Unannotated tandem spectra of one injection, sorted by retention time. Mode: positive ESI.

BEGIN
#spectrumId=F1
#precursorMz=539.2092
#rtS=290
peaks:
100.083   7
161.106   8
163.120   10
167.033   7
171.138   7
225.185   7
227.134   7
245.137   8
311.205   7
314.257   7
339.185   7
461.336   7
522.355   7
539.215   100
END

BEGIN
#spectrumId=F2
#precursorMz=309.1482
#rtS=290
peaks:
107.051   73
123.049   50
137.053   46
147.081   80
147.108   49
157.089   47
171.136   50
179.080   66
235.080   71
246.147   53
253.090   60
255.176   62
264.189   57
291.197   100
END

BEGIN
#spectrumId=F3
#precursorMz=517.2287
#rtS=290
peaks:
155.072   34
173.081   45
201.118   19
244.049   13
253.125   17
274.176   13
295.183   12
301.233   11
303.183   15
333.209   13
336.082   17
345.160   17
463.260   18
517.221   100
END

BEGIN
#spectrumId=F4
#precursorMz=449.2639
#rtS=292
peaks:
92.055   17
149.110   15
192.995   17
201.145   14
254.153   16
255.137   13
256.108   17
257.073   16
307.220   16
311.239   16
431.254   22
432.142   14
433.282   15
449.265   100
END

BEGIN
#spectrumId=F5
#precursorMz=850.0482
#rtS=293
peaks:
236.963   12
317.946   4
327.122   6
359.964   5
371.967   4
471.975   5
543.978   4
563.963   7
584.019   5
655.994   9
675.990   15
808.018   100
809.021   14
850.049   37
END

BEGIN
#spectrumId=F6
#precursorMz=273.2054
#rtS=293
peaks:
82.074   21
109.098   7
117.053   60
123.112   19
133.106   22
153.136   12
157.098   20
233.194   22
240.228   21
254.248   12
271.271   28
273.208   100
END

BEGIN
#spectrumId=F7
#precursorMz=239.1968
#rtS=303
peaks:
123.079   22
177.159   6
183.133   13
183.175   6
205.150   11
221.127   11
223.172   25
223.208   17
239.200   100
END

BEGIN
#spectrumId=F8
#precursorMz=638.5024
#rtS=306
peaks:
113.055   10
187.114   10
257.121   11
262.252   10
280.262   23
281.253   12
298.276   15
299.286   10
316.283   100
317.284   36
327.197   12
345.203   17
363.243   11
635.361   11
END

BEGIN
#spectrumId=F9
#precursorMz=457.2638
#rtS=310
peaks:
126.092   10
139.051   11
173.116   11
209.119   12
243.156   12
245.131   10
283.276   11
307.147   12
315.123   10
343.253   10
349.101   10
367.220   11
455.243   10
457.268   100
END

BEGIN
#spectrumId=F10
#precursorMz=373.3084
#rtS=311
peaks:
95.088   1
98.989   2
152.046   1
193.155   1
254.253   100
255.257   21
256.265   3
268.259   1
296.223   1
327.165   1
349.129   1
350.130   1
351.114   1
351.158   1
END

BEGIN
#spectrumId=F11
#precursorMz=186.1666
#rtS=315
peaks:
100.074   47
114.091   28
117.979   28
128.106   80
129.112   32
140.105   30
142.122   99
143.124   28
156.139   100
157.138   12
168.136   32
170.153   48
172.055   22
182.151   27
END

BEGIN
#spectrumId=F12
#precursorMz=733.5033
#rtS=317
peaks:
185.177   3
225.009   5
268.262   90
269.268   24
290.245   4
327.244   6
335.310   5
371.325   66
372.330   18
393.308   100
394.312   19
407.314   3
413.130   3
691.334   3
END

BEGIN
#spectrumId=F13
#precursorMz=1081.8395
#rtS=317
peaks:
211.098   3
268.263   100
269.268   15
331.189   5
371.327   43
372.327   3
379.141   3
387.160   3
394.307   3
422.246   3
741.647   31
742.654   16
755.484   3
800.526   3
END

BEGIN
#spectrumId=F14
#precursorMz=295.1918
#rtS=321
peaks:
99.083   55
149.098   53
173.122   51
181.156   53
190.114   52
195.134   72
211.096   49
231.210   56
257.248   47
259.214   75
260.208   54
277.194   100
278.187   50
278.215   47
END

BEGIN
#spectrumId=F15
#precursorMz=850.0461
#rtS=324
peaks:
173.992   4
228.911   4
236.960   3
299.923   7
319.932   7
327.247   4
543.954   5
563.967   5
655.979   4
675.979   21
676.959   4
808.004   100
808.998   17
850.048   40
END

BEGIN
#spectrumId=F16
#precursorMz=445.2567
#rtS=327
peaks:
151.094   12
177.118   3
179.149   3
187.136   2
236.151   3
267.160   3
269.263   4
305.269   100
306.269   14
321.207   3
343.158   5
350.295   4
351.154   8
379.264   3
END

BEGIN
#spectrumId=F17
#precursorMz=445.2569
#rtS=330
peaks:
107.072   4
151.098   14
219.133   4
254.250   6
305.267   100
306.270   21
307.268   4
315.134   4
351.147   3
366.325   6
367.196   10
385.219   4
398.243   4
442.346   4
END

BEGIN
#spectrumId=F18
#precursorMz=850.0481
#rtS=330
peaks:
299.921   6
327.249   14
371.276   10
387.233   5
407.205   19
408.205   9
411.939   5
451.229   5
471.965   6
563.968   5
675.980   9
808.001   100
809.012   19
850.050   39
END

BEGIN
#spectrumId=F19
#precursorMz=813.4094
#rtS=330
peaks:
327.251   34
328.251   9
329.254   2
407.202   4
408.204   2
409.196   2
429.188   100
430.190   17
431.182   7
612.349   2
733.451   28
734.450   10
735.443   2
736.458   2
END

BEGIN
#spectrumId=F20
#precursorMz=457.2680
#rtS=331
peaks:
95.048   10
95.083   8
122.040   12
125.098   11
144.074   8
203.118   13
227.137   9
249.117   8
257.079   8
363.321   10
439.261   22
440.266   8
454.293   9
457.265   100
END

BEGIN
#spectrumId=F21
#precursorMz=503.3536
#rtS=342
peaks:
111.118   2
133.084   2
201.172   2
205.086   2
233.148   1
249.089   1
259.166   2
301.207   2
353.190   2
363.314   2
446.272   2
485.303   1
501.260   1
503.355   100
END

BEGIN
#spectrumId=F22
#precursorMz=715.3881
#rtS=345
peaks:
117.085   7
177.108   11
217.150   6
317.220   8
323.264   6
341.264   23
421.225   17
443.202   31
444.221   6
471.358   6
632.483   7
635.433   100
636.440   32
637.437   7
END

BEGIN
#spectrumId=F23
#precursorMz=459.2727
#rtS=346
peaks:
127.145   7
205.033   7
217.105   8
228.151   8
319.283   100
320.292   13
341.215   7
363.306   35
364.326   9
369.154   11
377.156   7
380.329   9
387.165   7
440.301   7
END

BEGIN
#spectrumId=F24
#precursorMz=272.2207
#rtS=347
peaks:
90.053   100
95.085   19
109.100   11
137.131   13
155.137   12
173.138   17
183.173   16
195.105   11
215.188   21
217.190   13
236.210   15
245.175   11
270.314   18
272.218   59
END

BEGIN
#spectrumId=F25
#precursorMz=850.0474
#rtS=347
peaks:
175.990   3
245.939   5
250.913   4
317.937   4
319.934   6
320.926   3
431.945   4
543.957   3
563.968   3
675.983   10
695.963   3
807.998   100
808.997   10
850.044   35
END

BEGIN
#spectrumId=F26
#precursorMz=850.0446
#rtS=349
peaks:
236.952   8
296.287   5
299.909   4
319.935   10
385.287   16
386.297   9
451.932   4
543.952   4
563.955   4
675.989   10
807.992   100
808.994   14
810.001   4
850.040   42
END

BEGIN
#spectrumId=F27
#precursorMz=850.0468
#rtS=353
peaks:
175.990   4
245.935   6
248.916   5
299.927   6
411.933   6
431.948   4
543.956   8
563.969   8
655.979   4
675.978   20
807.998   100
809.005   31
809.998   6
850.045   38
END

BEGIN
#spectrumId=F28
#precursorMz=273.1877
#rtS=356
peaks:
96.083   6
101.058   5
111.116   5
119.083   5
189.104   5
192.175   3
207.171   3
209.186   5
213.179   4
213.207   3
218.196   4
245.198   3
271.223   25
273.184   100
END

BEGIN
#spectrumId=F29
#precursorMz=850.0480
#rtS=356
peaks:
236.960   6
298.920   5
299.928   9
319.926   4
429.326   4
471.958   4
531.247   4
543.957   6
563.960   4
655.964   5
675.977   14
807.998   100
809.000   25
850.055   41
END

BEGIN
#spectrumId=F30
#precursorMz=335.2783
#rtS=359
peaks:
89.057   18
129.054   38
133.085   21
138.131   14
175.143   21
195.117   20
220.221   18
237.225   21
238.225   15
289.111   18
289.190   19
291.195   16
293.210   15
335.275   100
END

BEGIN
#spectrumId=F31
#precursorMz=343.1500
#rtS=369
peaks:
83.084   2
105.031   16
137.132   2
148.126   2
163.073   100
164.079   12
165.160   2
167.145   2
240.231   13
241.234   2
296.291   24
297.294   8
299.200   17
341.348   61
END

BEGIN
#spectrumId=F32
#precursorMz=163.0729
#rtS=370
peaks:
91.051   5
105.029   21
163.074   100
END

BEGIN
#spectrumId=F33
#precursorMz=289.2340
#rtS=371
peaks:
83.088   6
89.058   6
95.083   19
97.100   7
109.099   5
111.107   4
116.115   6
179.179   8
197.187   85
198.186   14
215.199   6
271.219   100
272.220   30
287.219   5
END

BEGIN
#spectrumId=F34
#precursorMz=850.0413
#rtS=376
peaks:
227.920   5
236.962   4
245.932   10
248.906   4
543.989   4
563.959   5
675.984   18
676.975   7
695.986   5
807.999   100
808.998   8
809.046   7
810.008   8
850.052   29
END

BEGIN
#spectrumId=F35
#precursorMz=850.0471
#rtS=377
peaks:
227.203   6
228.910   4
292.927   5
319.924   4
451.951   4
471.958   4
543.958   4
563.969   10
574.013   4
675.981   6
808.001   100
809.009   19
810.019   4
850.050   45
END

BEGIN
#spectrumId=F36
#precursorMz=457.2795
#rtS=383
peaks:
89.061   6
101.055   8
109.065   7
177.112   7
196.112   5
229.245   7
275.094   6
326.270   8
337.281   6
369.166   7
377.326   16
437.327   8
455.359   10
457.282   100
END

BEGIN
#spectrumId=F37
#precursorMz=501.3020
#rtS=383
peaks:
89.062   64
97.061   87
199.171   79
209.117   95
226.170   81
231.136   65
237.163   71
240.231   76
267.134   76
273.105   65
319.125   92
421.357   100
422.326   63
443.283   71
END

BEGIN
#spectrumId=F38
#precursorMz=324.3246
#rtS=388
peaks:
323.244   1
324.326   100
END

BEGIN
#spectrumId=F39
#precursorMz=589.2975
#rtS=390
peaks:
107.070   10
177.115   6
218.143   5
315.275   5
319.207   7
325.278   5
327.213   9
348.257   5
367.691   5
469.353   9
509.399   49
510.383   9
510.414   12
589.290   100
END

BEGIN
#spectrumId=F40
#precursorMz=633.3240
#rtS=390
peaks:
151.117   3
178.115   5
217.121   3
255.226   3
271.194   2
315.291   3
319.229   3
363.226   2
371.234   3
513.371   9
553.435   10
554.428   7
631.444   3
633.321   100
END

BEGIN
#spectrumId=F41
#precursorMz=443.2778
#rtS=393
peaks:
107.068   100
108.075   7
151.089   11
187.022   55
191.177   16
209.183   24
227.192   13
228.211   6
303.279   79
304.300   21
304.332   8
347.310   18
383.235   53
384.249   10
END

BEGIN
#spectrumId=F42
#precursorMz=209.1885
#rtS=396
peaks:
81.073   8
83.086   6
95.088   5
97.098   2
109.099   9
119.082   4
135.107   7
138.135   5
151.152   4
157.986   2
165.157   2
191.177   44
192.174   5
209.187   100
END

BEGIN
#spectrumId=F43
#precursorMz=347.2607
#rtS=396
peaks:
97.106   4
107.081   2
111.080   4
133.084   2
151.097   5
165.123   3
197.224   2
273.215   5
301.221   100
302.221   23
303.215   3
327.282   2
345.249   4
347.260   48
END

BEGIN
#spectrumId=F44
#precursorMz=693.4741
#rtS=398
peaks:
177.112   6
183.136   5
184.073   5
205.193   6
249.192   6
258.251   5
283.259   5
301.212   9
347.253   5
359.235   5
369.290   13
494.317   5
691.368   9
693.478   100
END

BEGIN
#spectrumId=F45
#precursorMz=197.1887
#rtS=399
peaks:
81.068   60
85.101   62
95.083   100
97.099   22
108.954   8
109.100   57
111.113   20
113.962   20
123.115   52
131.974   19
139.112   18
163.142   14
177.160   13
197.188   83
END

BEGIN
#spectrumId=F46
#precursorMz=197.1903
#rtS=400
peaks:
77.037   19
81.068   23
83.084   30
85.099   50
95.083   99
97.100   73
109.098   100
110.103   15
111.121   12
113.956   8
123.113   25
124.116   8
141.127   8
179.175   21
END

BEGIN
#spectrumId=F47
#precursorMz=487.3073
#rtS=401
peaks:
89.060   3
133.084   5
151.095   13
152.104   2
195.124   7
347.313   100
348.315   18
349.317   4
391.337   30
392.341   8
393.342   2
408.365   7
409.358   2
427.271   2
END

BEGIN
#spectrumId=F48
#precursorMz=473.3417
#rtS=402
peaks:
89.059   2
133.085   2
177.114   1
195.121   8
196.125   1
285.275   1
391.341   26
392.344   7
393.344   1
471.238   4
473.343   100
END

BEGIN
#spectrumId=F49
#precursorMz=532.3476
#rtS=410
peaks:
133.084   14
177.109   7
195.125   5
239.147   13
391.335   34
392.333   8
435.361   100
436.363   24
437.365   5
452.390   94
453.391   27
454.392   7
457.341   8
530.348   4
END

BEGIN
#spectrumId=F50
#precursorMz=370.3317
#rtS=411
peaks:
88.071   26
95.083   6
103.121   10
106.084   100
116.066   6
169.120   6
193.154   6
268.254   25
269.255   5
309.271   36
310.275   10
324.319   89
325.322   32
352.318   11
END

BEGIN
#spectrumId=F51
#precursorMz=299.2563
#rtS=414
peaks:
95.081   3
97.097   2
109.065   2
109.100   7
111.085   3
225.216   5
239.238   4
243.229   4
245.234   3
251.197   3
263.234   4
268.261   16
281.232   3
299.254   100
END

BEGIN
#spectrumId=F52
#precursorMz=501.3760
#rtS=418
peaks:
97.100   7
109.106   3
133.092   5
147.122   4
158.106   4
179.150   4
231.056   8
233.169   4
254.137   5
276.152   4
319.113   6
374.193   5
498.387   4
501.382   100
END

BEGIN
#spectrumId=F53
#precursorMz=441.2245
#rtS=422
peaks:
133.081   2
151.095   24
177.156   2
231.053   5
361.328   8
362.332   2
363.286   2
381.298   4
421.352   2
422.356   2
423.355   2
439.306   3
439.365   2
441.225   100
END

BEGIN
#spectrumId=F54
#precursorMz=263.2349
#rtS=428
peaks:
123.115   15
137.093   9
151.143   9
169.158   16
179.171   8
182.029   17
200.093   6
233.223   11
243.222   15
245.220   18
261.218   16
263.233   100
END

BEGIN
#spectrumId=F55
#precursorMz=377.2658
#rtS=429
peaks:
97.105   99
173.130   100
249.125   54
276.085   46
294.242   79
318.272   51
333.172   67
341.168   60
347.201   67
361.131   54
361.326   74
375.190   72
375.243   68
375.317   67
END

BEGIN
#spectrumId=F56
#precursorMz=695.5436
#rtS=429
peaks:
281.259   1
353.267   37
354.265   9
355.272   2
363.251   1
365.266   100
366.269   21
367.246   3
367.287   3
END

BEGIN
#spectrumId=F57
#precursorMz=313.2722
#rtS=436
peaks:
93.067   68
110.105   51
161.101   57
178.170   41
201.165   56
223.156   46
231.217   69
245.226   59
249.224   45
263.218   70
267.244   59
279.221   63
295.258   62
311.173   100
END

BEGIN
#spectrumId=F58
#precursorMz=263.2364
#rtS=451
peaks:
161.129   11
175.147   8
227.169   16
245.228   34
246.209   8
246.779   3
263.240   100
END

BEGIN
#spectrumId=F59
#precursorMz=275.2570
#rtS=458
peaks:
103.075   15
115.889   15
117.089   20
221.125   28
231.180   15
233.208   4
247.066   15
257.245   100
258.249   12
259.724   10
273.268   11
275.254   70
END

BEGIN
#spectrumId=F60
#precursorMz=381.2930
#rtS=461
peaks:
96.910   89
109.062   76
174.136   71
205.017   78
271.243   37
273.252   63
284.254   71
291.268   79
362.284   100
364.318   41
365.286   47
365.318   84
379.285   36
379.327   96
END

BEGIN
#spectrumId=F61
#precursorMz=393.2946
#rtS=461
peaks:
183.013   10
190.008   15
190.050   9
267.084   9
267.180   11
285.237   12
285.260   12
329.170   13
331.188   15
333.282   8
349.189   7
356.274   11
367.189   10
393.293   100
END

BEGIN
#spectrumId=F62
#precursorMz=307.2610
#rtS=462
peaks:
91.053   34
95.090   28
133.098   29
139.135   27
165.135   39
167.098   30
173.129   31
181.128   50
182.119   27
187.149   32
291.163   28
305.236   33
305.265   37
307.266   100
END

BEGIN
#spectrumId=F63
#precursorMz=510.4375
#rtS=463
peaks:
133.081   12
177.101   5
191.170   5
241.163   5
265.166   5
283.170   22
299.279   8
343.319   4
371.248   7
428.283   5
455.323   5
493.403   100
494.412   37
495.396   5
END

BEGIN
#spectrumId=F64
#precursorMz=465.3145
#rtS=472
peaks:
107.081   3
122.082   3
135.046   3
177.114   3
192.991   4
205.141   3
209.120   4
239.145   4
259.153   3
271.252   4
446.265   3
463.338   17
463.401   4
465.314   100
END

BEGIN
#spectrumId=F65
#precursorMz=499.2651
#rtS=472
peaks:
91.048   3
123.115   4
130.037   3
147.108   3
311.264   4
381.276   12
382.280   5
395.284   5
439.313   4
462.425   3
496.371   7
497.290   3
497.360   31
499.268   100
END

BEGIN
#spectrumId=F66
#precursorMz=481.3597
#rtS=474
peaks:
95.046   5
165.094   5
191.104   6
193.084   5
207.100   6
225.213   8
239.080   5
247.165   5
295.146   7
301.220   6
313.253   6
462.425   8
479.340   18
481.362   100
END

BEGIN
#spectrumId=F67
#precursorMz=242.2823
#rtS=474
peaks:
111.115   4
174.074   10
205.182   4
205.205   12
215.108   9
215.198   45
233.213   8
242.280   100
END

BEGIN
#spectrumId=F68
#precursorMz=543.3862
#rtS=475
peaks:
86.094   16
123.039   11
127.076   10
201.176   11
233.111   17
271.234   11
300.254   11
313.277   12
427.319   14
463.403   10
469.354   16
541.344   19
541.403   14
543.391   100
END

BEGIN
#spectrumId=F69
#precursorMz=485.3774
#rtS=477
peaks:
99.043   3
113.090   3
155.111   4
191.107   3
193.125   5
195.128   4
215.130   3
339.283   3
341.310   3
349.279   3
482.370   8
483.375   11
483.439   5
485.379   100
END

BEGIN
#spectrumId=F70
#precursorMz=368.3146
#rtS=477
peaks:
91.055   10
93.072   10
133.107   12
159.114   21
160.113   13
165.163   11
175.149   18
180.118   10
189.157   10
209.111   11
215.183   11
259.229   10
326.307   17
368.316   100
END

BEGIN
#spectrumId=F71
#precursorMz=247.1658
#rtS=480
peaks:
124.085   100
125.090   21
189.113   9
247.163   100
END

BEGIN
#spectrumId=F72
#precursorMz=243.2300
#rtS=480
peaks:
167.145   7
177.159   11
201.173   5
215.195   9
233.211   6
234.210   5
243.228   100
END

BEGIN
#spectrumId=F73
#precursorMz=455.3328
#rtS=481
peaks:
101.068   7
109.104   6
119.087   5
133.098   7
188.152   6
214.179   5
281.213   7
295.154   6
313.276   6
339.244   5
414.284   6
453.333   25
453.354   22
455.334   100
END

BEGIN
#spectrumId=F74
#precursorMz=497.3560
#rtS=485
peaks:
135.086   6
162.076   4
176.112   4
189.173   6
220.150   5
231.207   6
242.184   7
326.257   7
381.272   17
382.283   9
439.318   9
495.305   5
495.348   8
497.354   100
END

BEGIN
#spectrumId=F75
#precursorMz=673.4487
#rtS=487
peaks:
246.153   7
265.100   7
295.153   8
389.233   8
401.233   8
413.305   7
506.347   7
555.404   12
556.421   8
595.413   11
595.494   8
615.456   10
671.489   10
673.444   100
END

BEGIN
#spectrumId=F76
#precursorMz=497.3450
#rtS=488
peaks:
95.079   4
159.112   4
221.155   5
280.253   7
355.234   4
363.293   4
383.300   6
415.391   4
439.309   5
476.468   4
494.449   7
495.344   9
495.392   6
497.347   100
END

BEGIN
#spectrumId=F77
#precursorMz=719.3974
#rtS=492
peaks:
133.081   1
239.086   2
293.210   2
307.268   1
397.323   1
423.248   1
549.342   1
599.450   7
600.440   1
601.445   1
639.489   2
640.512   1
716.487   2
719.394   100
END

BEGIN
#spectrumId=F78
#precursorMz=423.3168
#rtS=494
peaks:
105.070   2
167.014   3
168.106   3
177.163   4
189.164   2
203.177   2
245.185   3
261.255   2
285.269   2
313.277   2
335.146   3
359.198   2
421.232   3
423.318   100
END

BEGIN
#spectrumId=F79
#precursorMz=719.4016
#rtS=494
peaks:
239.083   5
317.098   3
391.289   3
417.214   3
435.211   4
466.362   3
555.430   5
599.452   10
600.453   4
601.462   4
639.511   4
717.479   10
717.502   10
719.406   100
END

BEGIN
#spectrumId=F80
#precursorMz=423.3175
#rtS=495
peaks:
95.082   3
145.040   2
153.052   4
187.145   3
189.169   2
198.144   3
202.057   3
213.041   2
221.154   3
313.272   4
322.305   5
407.392   2
421.225   6
423.320   100
END

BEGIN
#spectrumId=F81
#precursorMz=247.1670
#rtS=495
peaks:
108.090   11
124.085   100
125.089   21
165.111   19
230.135   17
247.163   54
END

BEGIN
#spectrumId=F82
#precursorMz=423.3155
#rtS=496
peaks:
95.082   3
123.042   3
149.129   2
158.103   3
175.148   3
191.172   3
195.205   4
237.048   2
264.220   3
265.196   2
354.990   2
405.316   3
421.228   3
423.319   100
END

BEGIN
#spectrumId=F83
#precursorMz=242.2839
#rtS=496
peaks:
240.802   3
241.233   8
242.142   9
242.282   100
END

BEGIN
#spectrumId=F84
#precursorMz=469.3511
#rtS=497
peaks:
99.042   4
106.073   3
136.123   7
179.108   4
179.181   3
295.274   3
300.231   4
327.263   3
341.304   3
368.349   3
385.278   3
409.342   3
467.368   16
469.349   100
END

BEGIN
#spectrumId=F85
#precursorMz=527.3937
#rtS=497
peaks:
195.110   15
224.141   21
227.197   16
279.144   14
283.229   19
295.222   17
299.110   18
341.318   20
354.296   18
397.028   16
473.342   21
524.389   20
525.344   19
527.395   100
END

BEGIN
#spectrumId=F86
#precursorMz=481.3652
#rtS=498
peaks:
86.101   6
123.118   5
143.066   6
169.193   6
191.183   8
236.135   5
250.198   7
316.243   6
367.012   4
424.331   4
479.185   4
479.292   7
479.339   13
481.364   100
END

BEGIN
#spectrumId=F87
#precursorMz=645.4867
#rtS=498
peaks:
177.163   5
182.127   7
189.117   4
206.135   4
211.208   6
237.146   5
301.189   5
317.166   5
347.211   5
361.192   5
363.202   5
601.390   5
643.476   9
645.491   100
END

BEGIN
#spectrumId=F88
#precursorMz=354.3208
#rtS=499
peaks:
99.059   27
117.071   22
125.095   27
131.088   19
275.266   16
276.283   22
293.276   21
313.285   45
331.307   60
332.310   20
338.360   22
349.314   20
352.358   41
354.317   100
END

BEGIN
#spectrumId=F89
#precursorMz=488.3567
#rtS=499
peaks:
95.085   100
125.042   42
133.103   77
173.119   48
197.057   42
233.121   66
235.132   58
286.252   56
296.165   43
353.322   46
365.232   54
367.338   46
381.183   47
468.360   59
END

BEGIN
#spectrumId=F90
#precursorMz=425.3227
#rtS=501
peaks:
145.086   9
149.131   16
165.091   8
173.135   11
175.147   10
205.191   8
226.216   7
245.230   13
283.245   7
285.269   7
339.299   9
409.330   8
423.303   7
425.321   100
END

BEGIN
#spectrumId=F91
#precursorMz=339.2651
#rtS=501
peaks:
103.052   11
139.144   7
251.204   4
279.233   6
281.284   8
294.250   8
305.311   7
337.088   14
337.118   14
337.196   11
337.262   6
337.295   5
339.261   100
END

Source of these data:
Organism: Homo sapiens
MS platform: maXis
Preparation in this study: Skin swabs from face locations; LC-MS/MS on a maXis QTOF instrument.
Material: facial skin swab
Time: day 14, 88 hours after use
Treatment: Colgate facial cleanser
Study: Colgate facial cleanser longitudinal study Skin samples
